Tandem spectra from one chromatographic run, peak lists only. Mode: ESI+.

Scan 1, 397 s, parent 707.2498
dominant, >60%: [167.0212; 248.1929; 107.0822; 216.0897; 265.9682; 302.9817; 519.7591; 559.7587; 425.0641; 661.5005]

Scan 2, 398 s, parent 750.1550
dominant, >60%: [709.3750; 710.3824]
major, 25-60%: [711.3791; 693.3323; 712.3759]
minor, 5-25%: [226.9544; 695.3231; 388.2179; 489.1245; 710.0850]

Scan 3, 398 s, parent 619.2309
dominant, >60%: [437.2266]
major, 25-60%: [240.9626; 617.3000; 536.4713; 241.9708; 208.1562; 438.2382; 165.9273; 396.9050; 400.1631]

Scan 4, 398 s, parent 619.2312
dominant, >60%: [437.2377; 242.9575]
major, 25-60%: [530.4161; 240.9627; 155.1211; 553.4014; 378.0041; 472.3336; 578.3555; 301.2072]

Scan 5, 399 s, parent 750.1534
dominant, >60%: [709.3804]
major, 25-60%: [711.3812; 710.3813]
minor, 5-25%: [693.3500; 694.3743; 537.4001; 695.3460; 712.3782; 581.0773; 343.2276]

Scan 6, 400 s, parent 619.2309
dominant, >60%: [353.8685; 566.9382; 341.2644; 388.2816; 226.0795; 134.9973; 413.3806; 503.3376; 551.6367; 460.3159]

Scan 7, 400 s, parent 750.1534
dominant, >60%: [709.3790]
major, 25-60%: [711.3751; 710.3824; 712.3824]
minor, 5-25%: [693.3388; 695.3547; 713.3837; 331.1451; 473.9865; 487.1849]

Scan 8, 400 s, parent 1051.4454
dominant, >60%: [537.3925]
major, 25-60%: [538.3984; 539.3924]
minor, 5-25%: [99.0102; 192.0054; 226.9548; 280.9215; 538.5875; 565.1152; 123.9395]

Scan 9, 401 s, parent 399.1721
dominant, >60%: [141.0034; 311.3106; 396.2942; 279.0299; 283.2681; 225.0333; 238.0454]
major, 25-60%: [271.1243]
minor, 5-25%: [143.0837]

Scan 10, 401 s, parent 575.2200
dominant, >60%: [554.3786; 393.2054; 419.1176; 386.6538; 261.8999; 307.1279; 447.2573; 311.3769; 392.2114; 447.8299]

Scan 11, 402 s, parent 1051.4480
dominant, >60%: [537.3931]
major, 25-60%: [538.3977]
minor, 5-25%: [539.3966; 537.3334; 491.9002; 260.9442; 537.5714; 404.2414; 104.9119; 473.3404]

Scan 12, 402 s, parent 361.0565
dominant, >60%: [133.0646; 134.0680]
major, 25-60%: [105.0669; 123.0833; 108.9352; 156.9479; 189.8656; 190.1234]
minor, 5-25%: [331.1736; 127.8697]

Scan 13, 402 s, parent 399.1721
dominant, >60%: [283.2672; 371.3190]
major, 25-60%: [289.1804; 313.1213; 202.0419; 229.9048]

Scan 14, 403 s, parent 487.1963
dominant, >60%: [377.4621; 377.7599; 160.1207; 135.1246; 305.1425; 309.7886; 131.0857; 253.1495; 238.9892; 331.0258]

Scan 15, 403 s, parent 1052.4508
dominant, >60%: [537.3954]
major, 25-60%: [538.3975]
minor, 5-25%: [539.3878; 227.1912; 551.8100; 423.0515; 534.8495; 512.6819; 129.9829; 158.9618]

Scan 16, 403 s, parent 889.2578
dominant, >60%: [537.3907]
major, 25-60%: [539.4125; 314.1864; 110.9345; 537.3057; 328.3119; 538.3926; 371.1608; 270.9443; 326.8998]

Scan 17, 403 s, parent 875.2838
dominant, >60%: [537.3956]
major, 25-60%: [361.1757; 538.3914]
minor, 5-25%: [107.8951; 165.0924; 361.2223; 533.7546; 429.1194; 362.1307; 809.4933]

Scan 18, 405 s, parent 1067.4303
dominant, >60%: [553.3826; 554.3812; 313.1823; 314.1855]
major, 25-60%: [554.4229; 470.1685; 158.9694; 107.9633; 683.0808; 331.0295]

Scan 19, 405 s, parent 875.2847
dominant, >60%: [365.1397; 537.3965; 361.1670; 538.3922]
major, 25-60%: [269.8480; 336.2097; 472.1298; 129.9897; 847.6286; 200.9519]

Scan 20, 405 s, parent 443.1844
dominant, >60%: [261.1215]
major, 25-60%: [121.1043; 238.2698; 104.8693; 382.2293; 221.0386; 357.2388; 128.9457; 160.9226; 211.1850]

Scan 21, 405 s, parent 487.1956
dominant, >60%: [119.0890; 471.3170; 252.8803; 451.1855; 431.2825]
major, 25-60%: [345.2397; 380.9230; 485.1092; 351.0551; 305.1610]

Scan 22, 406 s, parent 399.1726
dominant, >60%: [214.1221; 377.7986; 287.8693; 167.0674; 284.2674; 217.1001; 319.9773; 370.1280; 183.0448]
major, 25-60%: [345.3321]

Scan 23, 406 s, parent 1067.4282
dominant, >60%: [537.3999; 553.3849; 313.1736]
major, 25-60%: [554.3871; 342.3465; 560.1963; 876.1590; 554.5109; 565.1581; 835.5496]

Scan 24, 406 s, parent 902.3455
dominant, >60%: [388.2436]
major, 25-60%: [537.3889; 389.2451]
minor, 5-25%: [538.3986; 389.0848; 194.1128; 205.7796; 313.1783; 390.2910; 715.0520]

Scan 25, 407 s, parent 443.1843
dominant, >60%: [387.1601; 341.2578; 225.1323; 357.1414; 225.1114; 193.9578; 270.1879; 192.0830; 210.1396]
major, 25-60%: [311.2831]

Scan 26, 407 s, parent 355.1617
dominant, >60%: [245.8907; 282.2981; 151.0604]
major, 25-60%: [283.2519; 293.1276; 347.7148]

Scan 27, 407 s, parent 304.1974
dominant, >60%: [213.2380]
major, 25-60%: [212.2278; 121.1023; 184.8888]

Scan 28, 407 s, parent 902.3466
dominant, >60%: [388.2411; 385.1744]
major, 25-60%: [386.1661; 538.3936; 537.3925; 250.8119; 389.7609; 553.3765; 632.0543; 499.1233]

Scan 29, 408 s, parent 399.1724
dominant, >60%: [161.0139; 376.3656; 356.9801; 296.2952; 217.1035; 238.0246; 288.1469; 311.2869; 108.0153]
major, 25-60%: [202.8612]

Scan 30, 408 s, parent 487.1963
dominant, >60%: [485.1248; 428.2014; 128.0438; 436.0540; 193.2075; 308.8582; 449.1646; 147.8416; 287.1376; 358.4029]

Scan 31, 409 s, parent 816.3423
dominant, >60%: [537.3870; 538.3979]
major, 25-60%: [280.1589; 538.4365; 356.2697]
minor, 5-25%: [226.9608; 369.2946; 615.0679; 184.8917; 129.9877]

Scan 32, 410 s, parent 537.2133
dominant, >60%: [203.0882; 345.2260; 533.3425; 102.0658; 505.3285; 529.2184; 197.9197; 166.0867; 305.1794; 240.9169]

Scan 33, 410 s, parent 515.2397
dominant, >60%: [143.0219]
major, 25-60%: [115.0189; 144.0199; 401.4591; 116.0166; 123.1171; 145.0092; 371.1638; 374.1645; 158.9573]

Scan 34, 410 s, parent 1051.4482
dominant, >60%: [537.3953]
major, 25-60%: [538.3987]
minor, 5-25%: [539.3929]
trace, <5%: [540.3961; 537.4715; 524.1939; 233.9067; 279.8128; 540.2872; 294.0694]

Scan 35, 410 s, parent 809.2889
dominant, >60%: [687.8351; 265.9569; 306.1606; 247.9021; 246.8565; 182.8946; 306.8192; 137.1013; 242.0024; 301.1422]

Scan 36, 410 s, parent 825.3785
dominant, >60%: [537.4003]
major, 25-60%: [311.2571; 538.3930; 311.9864; 347.1628; 177.1243; 493.1351; 539.4131; 540.1206]
minor, 5-25%: [312.2610]

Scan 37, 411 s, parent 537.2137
dominant, >60%: [534.3356; 240.0865; 362.9806; 513.5986; 311.2520; 385.1832; 504.3579; 107.9781; 171.9888; 448.3124]

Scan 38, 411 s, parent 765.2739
dominant, >60%: [226.9550; 537.3762; 250.1728; 433.3321; 180.9805; 99.0304; 603.5283; 473.1782; 128.9574; 251.1307]

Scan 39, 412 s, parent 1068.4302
dominant, >60%: [553.3878]
major, 25-60%: [313.1789; 554.3908; 551.4238; 778.8449; 242.9135; 687.3599; 873.4949]
minor, 5-25%: [426.1449; 264.1995]

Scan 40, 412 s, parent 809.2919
dominant, >60%: [537.4034; 226.9604; 426.3134; 385.1817; 386.1940; 533.1218; 144.9103; 363.2802; 240.9755; 295.1214]

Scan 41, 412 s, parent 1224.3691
dominant, >60%: [577.3354]
major, 25-60%: [240.9556; 579.3314; 711.3904; 580.3281; 578.3376; 578.3899; 622.1619; 412.1649; 410.1431]

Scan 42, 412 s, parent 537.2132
dominant, >60%: [369.2060; 163.0785]
major, 25-60%: [284.8081; 383.1874; 131.0904; 200.8645; 204.0077; 400.8682; 117.0669; 381.1875]

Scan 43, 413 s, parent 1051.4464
dominant, >60%: [537.3925]
major, 25-60%: [538.3950]
minor, 5-25%: [539.3960]
trace, <5%: [540.3870; 133.9773; 498.9274; 321.0608; 1016.2554; 393.4353]

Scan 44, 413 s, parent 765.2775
dominant, >60%: [98.0344; 462.8094; 483.3359; 250.1786; 144.1023; 503.0837; 305.1543; 125.0522; 226.9485; 249.1596]

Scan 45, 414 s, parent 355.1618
dominant, >60%: [130.1602; 101.0548; 105.0713; 125.1280; 234.9669; 285.1747; 97.1262; 133.0645; 158.9621]
major, 25-60%: [272.2076]

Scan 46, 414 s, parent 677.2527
dominant, >60%: [538.4006; 537.3851; 643.2269; 675.4803; 357.1379; 264.9147]
major, 25-60%: [660.6520; 675.4389; 675.6171; 138.1002]

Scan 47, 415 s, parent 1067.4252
dominant, >60%: [553.3875]
major, 25-60%: [554.3834; 537.3931]
minor, 5-25%: [313.1813; 555.3692; 226.9668; 224.2046; 538.3911; 132.0677; 220.9385]

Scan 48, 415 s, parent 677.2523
dominant, >60%: [197.9813; 107.9678; 470.8173; 184.8837; 335.0621; 363.3865; 180.9459; 322.8792; 521.5905; 545.7643]

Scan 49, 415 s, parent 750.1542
dominant, >60%: [709.3815; 711.3789]
major, 25-60%: [693.3444; 712.3812; 710.3792]
minor, 5-25%: [694.3478; 695.3422; 537.3973; 696.3545; 505.1852]

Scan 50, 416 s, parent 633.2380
dominant, >60%: [397.0170; 385.1856; 628.7672; 569.6400; 329.1140; 243.8481; 341.2068; 437.2444; 631.3849; 123.9421]

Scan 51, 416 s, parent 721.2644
dominant, >60%: [337.3173; 453.2819; 145.8736; 425.2661; 659.3181; 371.1465; 344.8266; 158.9669; 282.9476; 509.9066]

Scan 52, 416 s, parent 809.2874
dominant, >60%: [539.8615; 135.0071; 355.9019; 243.8481; 265.9656; 313.1757; 402.7841; 426.3216; 379.9187; 559.3221]

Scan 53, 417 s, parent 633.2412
dominant, >60%: [132.9887; 590.1467]
major, 25-60%: [154.0176; 393.2067; 216.0197; 339.2094; 601.3243; 158.9571; 568.2197; 399.6978]

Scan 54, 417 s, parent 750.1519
dominant, >60%: [709.3795; 710.3814]
major, 25-60%: [711.3765; 712.3782]
minor, 5-25%: [693.3525; 695.3498; 694.3468; 696.3463; 333.0623; 487.1890]

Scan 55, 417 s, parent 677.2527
dominant, >60%: [321.2037; 346.9842; 196.1287; 334.8613; 577.0640; 539.3938; 494.2133; 569.2545; 443.2482; 462.1592]

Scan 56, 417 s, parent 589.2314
dominant, >60%: [279.2830; 324.1425; 479.5283; 487.2296; 281.0455; 564.5914; 202.1162]
major, 25-60%: [331.1857; 562.5503; 359.8661]

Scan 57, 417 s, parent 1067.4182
dominant, >60%: [553.3816; 313.1827]
major, 25-60%: [554.3910; 552.4136; 537.4000; 538.3856; 314.1844; 315.1741; 551.4172; 303.1240]

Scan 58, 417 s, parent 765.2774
dominant, >60%: [243.9472; 249.1630; 670.3608; 391.8542; 413.2642; 410.8159; 762.4951; 539.3984; 250.1799; 403.2030]

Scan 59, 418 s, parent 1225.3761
dominant, >60%: [577.3342; 578.3372]
major, 25-60%: [579.3298; 709.3707; 580.3048; 710.3781; 580.3525; 240.9597; 581.3453; 711.3821]

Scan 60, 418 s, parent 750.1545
dominant, >60%: [709.3801]
major, 25-60%: [710.3813; 711.3796]
minor, 5-25%: [695.3514; 693.3449; 712.3754; 694.3561; 653.3193; 387.2114; 696.3499]

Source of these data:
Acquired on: maXis
This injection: run type: standard; method: Bruker maXis qTOF, positive ESI, C18 reversed phase LC-MS/MS; material: natural product library compound MLS001075745
Data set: NIH Natural Products Library
